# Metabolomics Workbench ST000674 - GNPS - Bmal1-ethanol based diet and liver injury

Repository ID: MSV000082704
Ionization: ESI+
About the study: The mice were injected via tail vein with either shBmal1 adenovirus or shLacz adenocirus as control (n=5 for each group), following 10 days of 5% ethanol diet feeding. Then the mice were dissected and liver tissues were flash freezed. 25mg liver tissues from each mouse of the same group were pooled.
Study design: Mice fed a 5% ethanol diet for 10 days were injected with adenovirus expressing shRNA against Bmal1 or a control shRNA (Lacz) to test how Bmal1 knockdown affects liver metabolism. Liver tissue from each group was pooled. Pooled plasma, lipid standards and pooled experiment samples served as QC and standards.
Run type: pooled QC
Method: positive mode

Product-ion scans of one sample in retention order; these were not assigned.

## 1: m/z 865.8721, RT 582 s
big peaks (>50%) | 577.5173	578.5205	606.5522	865.8603
mid-size peaks (10-50%) | 519.4338	520.4417	550.4882	551.4995	552.5051	591.5006	592.4999	605.5450	624.5112	848.7373

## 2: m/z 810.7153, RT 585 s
big peaks (>50%) | 551.5011
mid-size peaks (10-50%) | 184.0728	810.7112
small peaks (<10%) | 537.4512	579.5314	793.6983

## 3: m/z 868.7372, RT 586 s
big peaks (>50%) | 571.4686	573.4839	597.4841	851.7075	868.7318
mid-size peaks (10-50%) | 569.4545	599.4998	833.6989
small peaks (<10%) | 261.2209	311.2578	337.2739	547.4706	575.5013	601.5164

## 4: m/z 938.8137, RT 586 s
big peaks (>50%) | 577.5172
mid-size peaks (10-50%) | 88.1137	575.5016	627.5319	665.5121	921.7519
small peaks (<10%) | 313.2723	327.2292	339.2889	601.5181	625.5145	639.4976	679.5651	903.7405

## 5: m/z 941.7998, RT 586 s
big peaks (>50%) | 941.7935
mid-size peaks (10-50%) | 578.5187	604.5367
small peaks (<10%) | 577.5159	579.5241	580.5261	602.5269	603.5320	623.5021	624.5066	628.5318	642.5161	906.7579	924.7650

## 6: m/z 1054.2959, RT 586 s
big peaks (>50%) | 1054.2927
mid-size peaks (10-50%) | 355.0699	429.0874
small peaks (<10%) | 207.0316	221.0836	266.9982	281.0510	295.1028	341.0165	369.1213	415.0336	503.1069	577.1232	1037.2626

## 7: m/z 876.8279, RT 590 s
big peaks (>50%) | 102.1283	577.5167	603.5354	789.6170
mid-size peaks (10-50%) | 74.0988	184.0744	575.5010	578.5167	761.5885	859.7370
small peaks (<10%) | 563.5007	788.6088	859.6821	859.7901

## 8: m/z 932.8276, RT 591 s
big peaks (>50%) | 599.5015	635.5013	915.7411
mid-size peaks (10-50%) | 88.1143	337.2753	603.5331	633.5425	637.5186	914.8197
small peaks (<10%) | 299.2367	575.5081	585.4828	610.4933	850.6885

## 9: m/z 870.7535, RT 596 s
big peaks (>50%) | 573.4838	599.4994	853.7230	870.7492
mid-size peaks (10-50%) | 571.4696	575.4993	601.5131	835.7150
small peaks (<10%) | 261.2217	263.2368	311.2582	337.2739	547.4712	597.4861

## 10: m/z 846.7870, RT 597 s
big peaks (>50%) | 547.4665	548.4742	549.4820	550.4910	551.4940	573.4817	574.4911	575.4953	601.5114	829.7203
mid-size peaks (10-50%) | 572.4739	576.5056	577.5115	603.5256

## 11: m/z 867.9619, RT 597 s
big peaks (>50%) | 523.4700	580.5323	607.5482
mid-size peaks (10-50%) | 522.4592	547.4641	549.4812	551.4952	552.4966	579.5356	595.4642	606.5488	608.5620	850.6885	851.6970

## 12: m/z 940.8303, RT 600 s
big peaks (>50%) | 940.8248
mid-size peaks (10-50%) | 88.1136	603.5346	629.5505
small peaks (<10%) | 549.4886	577.5193	579.5300	601.5132	627.5359	631.5602	641.5190	667.5348	905.7614	923.7620
